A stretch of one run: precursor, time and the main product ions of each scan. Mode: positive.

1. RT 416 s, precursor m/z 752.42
(167.0550 20)  (181.0714 22)  (239.0633 21)  (399.1908 24)  (441.2356 32)
(457.2331 100)  (458.2314 33)  (500.2506 28)  (675.3618 30)  (676.3679 36)
(677.3661 17)  (703.3939 47)  (704.3976 34)  (718.4131 16)

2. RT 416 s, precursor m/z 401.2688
(69.0705 12)  (81.0704 16)  (95.0859 20)  (109.1015 14)  (123.0442 100)
(147.0440 11)  (149.0597 49)  (161.0597 49)  (163.0753 17)  (175.0754 34)
(177.0910 25)  (189.0910 22)  (203.1068 15)  (283.2629 12)

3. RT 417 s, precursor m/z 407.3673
(81.0704 62)  (95.0859 100)  (107.0858 39)  (109.1014 57)  (121.1013 44)
(123.1170 40)  (133.1012 28)  (135.1168 38)  (137.1324 51)  (147.1168 33)
(149.1324 29)  (161.1323 33)  (189.1637 27)  (407.3672 42)

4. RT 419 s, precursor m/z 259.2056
(69.0705 32)  (85.0651 23)  (95.0859 23)  (119.0856 36)  (123.1168 24)
(133.1010 26)  (145.1009 31)  (159.1169 35)  (161.1324 26)  (171.1169 21)
(175.1480 100)  (185.1321 25)  (201.1637 38)  (259.2056 42)

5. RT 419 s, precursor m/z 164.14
(72.9377 19)  (90.9481 7)  (99.9483 2)  (107.0858 3)  (113.9639 68)
(115.9430 2)  (131.9742 18)  (133.9533 2)  (140.9844 2)  (164.1433 100)

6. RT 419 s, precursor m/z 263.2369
(67.0548 72)  (69.0704 23)  (81.0704 100)  (83.0860 20)  (93.0703 23)
(95.0859 95)  (107.0858 18)  (109.1014 53)  (119.0856 14)  (121.1012 24)
(123.1169 25)  (133.1012 17)  (245.2260 17)  (263.2365 21)

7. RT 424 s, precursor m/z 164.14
(72.9377 21)  (90.9481 7)  (99.9483 2)  (113.9639 77)  (115.9430 2)
(131.9742 21)  (133.9536 2)  (135.0441 5)  (136.0474 2)  (140.9845 2)
(145.0283 3)  (146.0313 2)  (154.9898 2)  (164.1433 100)

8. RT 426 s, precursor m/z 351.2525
(81.0702 6)  (91.0547 5)  (93.0701 22)  (95.0858 7)  (105.0702 8)
(107.0857 46)  (109.1014 5)  (119.0857 6)  (121.0647 12)  (133.1011 52)
(135.1167 24)  (161.0959 63)  (179.1065 100)  (180.1103 7)

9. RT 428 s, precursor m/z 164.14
(72.9376 21)  (90.9480 8)  (99.9483 2)  (107.0857 2)  (113.9638 76)
(115.9431 2)  (131.9742 20)  (133.9534 2)  (164.1432 100)

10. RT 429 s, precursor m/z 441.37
(69.0704 47)  (81.0704 45)  (95.0859 100)  (107.0859 50)  (109.1014 99)
(119.0857 46)  (121.1012 55)  (123.1169 45)  (133.1013 56)  (135.1169 62)
(137.1324 40)  (147.1165 42)  (161.1323 34)  (203.1798 51)

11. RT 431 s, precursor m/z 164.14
(72.9376 20)  (90.9480 7)  (99.9484 2)  (113.9638 77)  (115.9431 2)
(131.9741 19)  (133.9534 2)  (154.9902 2)  (164.1432 100)

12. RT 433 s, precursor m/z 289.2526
(69.0705 35)  (81.0704 100)  (83.0861 19)  (93.0704 27)  (95.0859 71)
(105.0701 22)  (107.0859 34)  (109.1013 45)  (119.0858 22)  (121.1013 28)
(123.1171 22)  (133.1012 18)  (135.1166 20)  (147.1168 16)

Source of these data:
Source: Euphorbiaceae
MS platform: Q-Exactive Plus
Preparation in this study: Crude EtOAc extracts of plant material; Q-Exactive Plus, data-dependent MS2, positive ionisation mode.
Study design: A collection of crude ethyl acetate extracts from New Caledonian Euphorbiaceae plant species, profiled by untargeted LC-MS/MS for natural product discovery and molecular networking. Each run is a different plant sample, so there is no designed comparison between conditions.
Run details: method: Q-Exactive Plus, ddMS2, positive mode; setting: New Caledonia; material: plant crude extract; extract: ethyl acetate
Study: New Caledonian Euphorbiaceae part1
Accession: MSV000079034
